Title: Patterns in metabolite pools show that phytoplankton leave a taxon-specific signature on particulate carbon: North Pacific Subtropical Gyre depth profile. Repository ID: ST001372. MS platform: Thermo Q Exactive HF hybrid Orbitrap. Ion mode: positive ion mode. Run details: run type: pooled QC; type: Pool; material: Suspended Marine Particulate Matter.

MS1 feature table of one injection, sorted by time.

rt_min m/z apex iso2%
7.89 141.984 2.1e4 -
7.90 433.223 3.1e4 -
7.91 300.217 5.5e4 -
7.91 265.104 3.3e4 -
7.91 171.138 2.3e4 -
7.92 255.159 2.4e5 -
7.92 195.138 3.3e4 -
7.92 322.243 3.2e4 -
7.92 201.073 2.9e4 -
7.92 272.186 2.8e4 -
7.92 141.984 2.3e4 -
7.92 171.063 2.2e4 -
7.92 453.306 2.1e4 -
7.93 470.333 5.4e4 -
7.93 216.096 4.5e4 -
7.93 197.020 2.4e4 -
7.93 111.522 2.2e4 -
7.93 475.288 2.0e4 -
7.93 111.021 2.1e5 -
7.93 317.211 8.6e4 -
7.93 353.157 5.6e4 -
7.93 260.122 2.2e4 -
7.93 181.159 2.0e4 -
7.94 289.249 9.5e4 -
7.94 266.173 9.2e4 -
7.94 180.175 5.3e4 -
7.94 250.199 4.2e4 -
7.94 348.202 4.0e4 -
7.94 375.215 2.7e4 -
7.94 335.222 2.6e4 -
7.94 214.943 2.2e4 -
7.94 163.148 2.1e4 -
7.95 299.201 4.9e4 -
7.95 370.259 3.3e4 -
7.95 398.291 2.7e4 -
7.95 183.989 2.5e4 -
7.95 199.988 2.7e5 -
7.95 127.039 2.3e5 -
7.95 358.175 4.8e4 -
7.95 236.086 4.2e4 -
7.95 197.020 2.1e4 -
7.96 141.047 4.6e4 -
7.97 319.139 2.1e4 -
7.98 111.021 2.0e5 -
7.98 269.147 3.1e4 -
7.98 231.159 2.5e4 -
7.99 141.984 2.3e4 -
7.99 111.522 1.9e4 -
8.00 156.991 1.0e5 -
8.01 177.055 7.1e4 -
8.01 223.097 4.0e4 -
8.01 111.522 2.2e4 -
8.02 261.128 2.2e4 -
8.03 150.027 2.8e4 -
8.03 197.020 2.2e4 -
8.03 179.107 6.4e4 -
8.03 123.046 2.4e4 -
8.03 99.014 2.2e4 -
8.05 156.991 9.9e4 -
8.05 141.984 2.1e4 -
8.05 111.021 2.2e5 -
8.06 188.564 7.2e4 -
8.08 188.564 6.6e4 -
8.08 91.030 4.5e4 -
8.08 141.984 2.4e4 -
8.09 433.223 2.1e5 -
8.09 450.249 8.9e4 -
8.09 301.180 5.0e4 -
8.09 331.191 3.8e4 -
8.09 393.191 3.6e4 -
8.09 297.628 3.4e4 -
8.09 99.014 2.8e4 -
8.10 311.186 2.2e4 -
8.10 369.206 2.2e4 -
8.12 123.046 2.5e4 -
8.12 267.196 3.5e4 -
8.14 424.327 3.1e4 -
8.14 130.086 3.2e5 -
8.14 102.536 3.2e5 -
8.14 99.045 3.1e5 -
8.14 141.047 3.0e5 -
8.14 113.060 2.6e5 -
8.14 110.060 2.6e5 -
8.14 111.021 2.2e5 -
8.14 126.055 1.6e5 -
8.14 96.045 1.6e5 -
8.14 98.061 9.9e4 -
8.14 112.076 9.6e4 -
8.14 128.071 6.6e4 -
8.14 113.024 5.4e4 -
8.14 114.055 4.1e4 -
8.14 101.060 3.8e4 -
8.14 113.071 3.6e4 -
8.14 125.060 3.1e4 -
8.14 144.066 2.9e4 -
8.14 138.055 2.8e4 -
8.14 143.070 2.6e4 -
8.14 132.102 2.5e4 -
8.14 122.060 2.0e4 -
8.15 183.989 2.4e4 -
